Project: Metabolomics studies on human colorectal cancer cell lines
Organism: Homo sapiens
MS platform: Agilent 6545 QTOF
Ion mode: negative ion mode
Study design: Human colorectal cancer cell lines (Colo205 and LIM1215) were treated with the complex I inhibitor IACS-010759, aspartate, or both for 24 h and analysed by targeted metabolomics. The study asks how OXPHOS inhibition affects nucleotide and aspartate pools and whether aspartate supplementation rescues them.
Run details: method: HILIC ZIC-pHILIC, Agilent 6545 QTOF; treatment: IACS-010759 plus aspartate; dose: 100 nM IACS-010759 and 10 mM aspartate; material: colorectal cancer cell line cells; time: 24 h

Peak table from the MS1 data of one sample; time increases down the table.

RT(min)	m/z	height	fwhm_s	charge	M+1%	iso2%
13.95	189.036	2.1e3	20	-	-	-
13.96	156.065	3.0e3	17	-	-	-
13.96	418.099	2.9e3	6	-	-	-
13.96	290.057	2.1e3	14	-	-	-
13.99	228.931	3.1e3	65	-	-	-
13.99	175.072	2.2e3	28	-	-	-
13.99	261.145	2.0e3	9	-	-	-
14.00	105.019	2.4e3	25	-	-	-
14.01	188.939	5.0e3	112	-	-	-
14.01	235.009	2.2e3	9	-	-	-
14.02	117.088	5.7e3	22	-	-	-
14.04	444.996	3.1e3	11	-	-	-
14.04	149.061	3.0e3	24	-	-	-
14.04	310.900	2.3e3	58	-	-	-
14.04	311.188	2.1e3	30	-	-	-
14.05	149.045	6.0e3	23	-	-	-
14.05	244.985	4.2e3	118	-	-	-
14.06	255.133	4.7e3	16	-	-	-
14.07	435.105	2.5e3	6	-	-	-
14.08	418.099	2.8e3	39	-	-	-
14.09	204.913	3.3e3	66	-	-	-
14.09	357.931	2.2e3	84	-	-	-
14.11	313.952	2.7e3	13	-	-	-
14.11	247.453	2.5e3	18	-	-	-
14.13	373.082	2.2e3	13	-	-	-
14.15	394.997	4.2e3	47	1	28	-
14.15	253.117	3.6e3	8	-	-	-
14.15	494.994	2.5e3	7	-	-	-
14.16	222.062	2.7e3	14	-	-	-
14.16	253.136	2.0e3	7	-	-	-
14.17	120.053	4.9e3	13	-	-	-
14.17	435.106	2.0e3	11	-	-	-
14.18	560.899	9.5e3	11	-	-	-
14.18	138.942	3.1e3	55	-	-	-
14.20	197.958	2.2e3	76	-	-	-
14.22	181.006	2.1e3	32	-	-	-
14.22	84.046	2.0e3	26	-	-	-
14.24	222.044	4.9e3	23	-	-	-
14.24	212.041	3.7e3	22	-	-	-
14.24	177.056	2.3e3	21	-	-	-
14.24	245.004	2.1e3	50	-	-	-
14.26	212.023	6.7e3	22	-	-	-
14.26	416.112	2.6e3	12	-	-	-
14.27	177.040	4.5e3	25	-	-	-
14.27	344.999	3.4e3	111	-	-	-
14.28	281.002	3.0e3	148	-	-	-
14.29	154.036	3.9e3	5	-	-	-
14.29	444.996	3.3e3	12	-	-	-
14.29	96.989	3.1e3	16	-	-	-
14.33	174.970	2.2e3	5	-	-	-
14.34	205.100	8.7e3	24	1	14	-
14.34	115.072	8.1e3	21	-	-	-
14.34	154.049	3.5e3	26	-	-	-
14.34	116.929	3.0e3	30	-	-	-
14.35	247.454	2.3e3	5	-	-	-
14.36	288.020	4.4e3	24	-	-	-
14.38	199.033	2.8e3	20	-	-	-
14.40	325.984	2.2e3	18	-	-	-
14.42	251.119	6.8e3	22	-	-	-
14.42	189.036	2.3e3	7	-	-	-
14.43	161.056	2.8e3	17	-	-	-
14.43	96.989	2.6e3	6	-	-	-
14.43	544.990	2.2e3	15	-	-	-
14.44	231.004	3.2e3	66	-	-	-
14.45	162.041	3.5e3	20	-	-	-
14.46	560.898	8.9e3	17	-	-	-
14.50	444.994	3.3e3	9	-	-	-
14.52	288.075	2.7e3	6	-	-	-
14.52	75.020	2.6e3	22	-	-	-
14.52	174.970	2.0e3	5	-	-	-
14.53	290.087	3.3e3	28	-	-	-
14.54	75.009	5.2e3	22	-	-	-
14.54	289.055	2.0e3	21	-	-	-
14.55	117.020	2.6e3	26	-	-	-
14.55	373.081	2.6e3	55	-	-	-
14.59	136.047	7.5e3	23	-	-	-
14.59	288.054	5.6e3	24	-	-	-
14.59	378.096	3.5e3	23	-	-	-
14.59	317.110	2.0e3	9	-	-	-
14.60	96.990	2.7e3	6	-	-	-
14.60	389.077	2.0e3	49	-	-	-
14.61	378.120	2.5e3	18	-	-	-
14.62	243.062	2.1e3	21	-	-	-
14.63	562.898	3.8e3	4	-	-	-
14.63	122.982	2.5e3	14	-	-	-
14.66	335.011	4.7e3	24	-	-	-
14.66	313.951	2.1e3	3	-	-	-
14.67	238.007	5.9e3	22	-	-	-
14.67	137.034	4.4e3	24	-	-	-
14.67	238.025	3.0e3	25	-	-	-
14.67	137.049	2.2e3	20	-	-	-
14.68	333.994	3.3e3	20	-	-	-
14.69	308.012	2.7e3	32	-	-	-
14.70	308.994	7.4e3	19	1	18	-
14.70	309.014	3.9e3	21	1	23	-
14.70	235.971	3.0e3	10	-	-	-
14.70	112.022	2.3e3	9	-	-	-
14.71	316.981	8.3e3	21	1	18	-
14.71	315.983	2.3e3	18	-	-	-
14.72	239.021	9.9e3	25	-	-	-
14.72	334.991	8.3e3	23	-	-	-
14.72	156.944	2.3e3	11	-	-	-
14.75	386.972	2.4e3	22	-	-	-
14.76	189.033	2.8e3	37	-	-	-
14.76	265.044	2.2e3	24	-	-	-
14.77	305.065	2.1e3	13	-	-	-
14.78	202.066	6.0e3	27	-	-	-
14.78	129.020	4.5e3	28	-	-	-
14.78	356.033	3.9e3	23	-	-	-
14.78	326.059	2.3e3	6	-	-	-
14.78	192.030	2.1e3	26	-	-	-
14.78	303.058	2.1e3	12	-	-	-
14.79	182.072	3.6e3	22	-	-	-
14.79	344.999	2.9e3	79	-	-	-
14.80	405.104	4.4e3	19	1	24	-
14.80	331.000	2.6e3	114	-	-	-
14.80	168.040	2.4e3	14	-	-	-
14.80	427.085	2.2e3	22	-	-	-
14.81	242.041	4.2e3	28	-	-	-
14.81	399.096	3.7e3	18	-	-	-
14.81	421.077	2.9e3	19	-	-	-
14.81	85.030	2.8e3	33	-	-	-
14.81	544.990	2.1e3	15	-	-	-
14.82	218.046	3.0e3	18	-	-	-
14.84	222.098	3.8e3	21	-	-	-
14.84	78.960	3.4e3	3	-	-	-
14.84	112.018	2.8e3	22	-	-	-
14.84	151.061	2.4e3	18	-	-	-
14.84	222.116	2.0e3	20	-	-	-
14.85	417.095	9.1e3	4	-	-	-
14.85	305.044	4.3e3	37	-	-	-
14.85	140.072	3.8e3	31	-	-	-
14.85	341.172	3.6e3	17	1	27	-
14.85	405.127	2.6e3	13	-	-	-
14.86	246.046	8.9e3	17	-	-	-
14.86	163.040	6.3e3	21	-	-	-
14.86	148.040	3.0e3	22	-	-	-
14.86	247.047	2.8e3	17	-	-	-
14.86	140.086	2.4e3	14	-	-	-
14.86	203.052	2.3e3	24	-	-	-
14.86	326.057	2.3e3	10	-	-	-
14.86	93.035	2.0e3	25	-	-	-
14.87	101.025	9.1e3	20	-	-	-
14.87	101.037	4.9e3	19	-	-	-
14.87	60.994	3.6e3	28	-	-	-
14.87	152.996	2.9e3	13	-	-	-
14.88	218.022	2.3e3	23	-	-	-
14.89	572.080	6.4e3	20	-	-	-
14.89	174.971	3.3e3	7	-	-	-
14.89	581.957	2.3e3	129	-	-	-
14.89	73.030	2.2e3	19	-	-	-
14.90	166.014	6.0e3	20	-	-	-
14.90	78.960	3.8e3	5	-	-	-
14.90	163.055	3.3e3	23	-	-	-
14.91	305.065	3.1e3	15	-	-	-
14.91	232.093	2.3e3	30	-	-	-
14.91	182.032	2.1e3	16	-	-	-
14.93	171.003	6.2e3	23	-	-	-
14.93	120.053	5.2e3	53	-	-	-
14.93	191.056	4.1e3	20	-	-	-
14.93	444.995	3.7e3	20	-	-	-
14.95	247.050	2.6e3	8	-	-	-
14.96	418.099	3.1e3	8	-	-	-
14.96	348.087	2.6e3	19	-	-	-
14.98	78.968	3.0e3	28	-	-	-
14.98	191.017	2.2e3	83	-	-	-
14.99	145.061	2.0e3	26	-	-	-
14.99	432.008	2.0e3	7	-	-	-
15.02	115.017	2.6e3	32	-	-	-
15.02	191.072	2.1e3	12	-	-	-
15.03	211.019	2.6e3	14	-	-	-
15.05	174.971	4.6e3	7	-	-	-
15.06	326.052	2.0e3	5	-	-	-
15.07	235.953	5.8e3	53	-	-	-
15.07	211.001	5.6e3	21	-	-	-
15.08	235.972	3.2e3	43	-	-	-
15.09	115.004	4.7e3	32	-	-	-
15.09	233.039	2.4e3	85	-	-	-
15.12	115.921	4.9e3	66	-	-	-
15.12	394.997	3.6e3	20	-	-	-
15.12	252.064	2.8e3	19	-	-	-
15.12	245.918	2.2e3	51	-	-	-
15.13	96.978	6.9e3	7	-	-	-
15.13	494.993	2.2e3	4	-	-	-
15.14	326.030	3.0e3	46	-	-	-
15.14	298.912	2.1e3	33	-	-	-
15.15	444.996	3.0e3	22	-	-	-
15.16	164.054	3.6e3	21	-	-	-
15.17	353.100	2.7e3	11	-	-	-
15.17	526.066	2.2e3	26	-	-	-
15.18	258.940	3.5e3	71	-	-	-
15.18	411.088	3.1e3	39	-	-	-
15.20	214.072	6.6e3	29	-	-	-
15.20	138.001	4.2e3	136	-	-	-
15.20	544.992	2.2e3	30	-	-	-
15.20	380.998	2.0e3	34	-	-	-
15.21	313.951	6.0e3	20	-	-	-
15.21	171.012	3.8e3	50	-	-	-
15.21	234.923	3.7e3	16	-	-	-
15.21	189.035	2.7e3	25	-	-	-
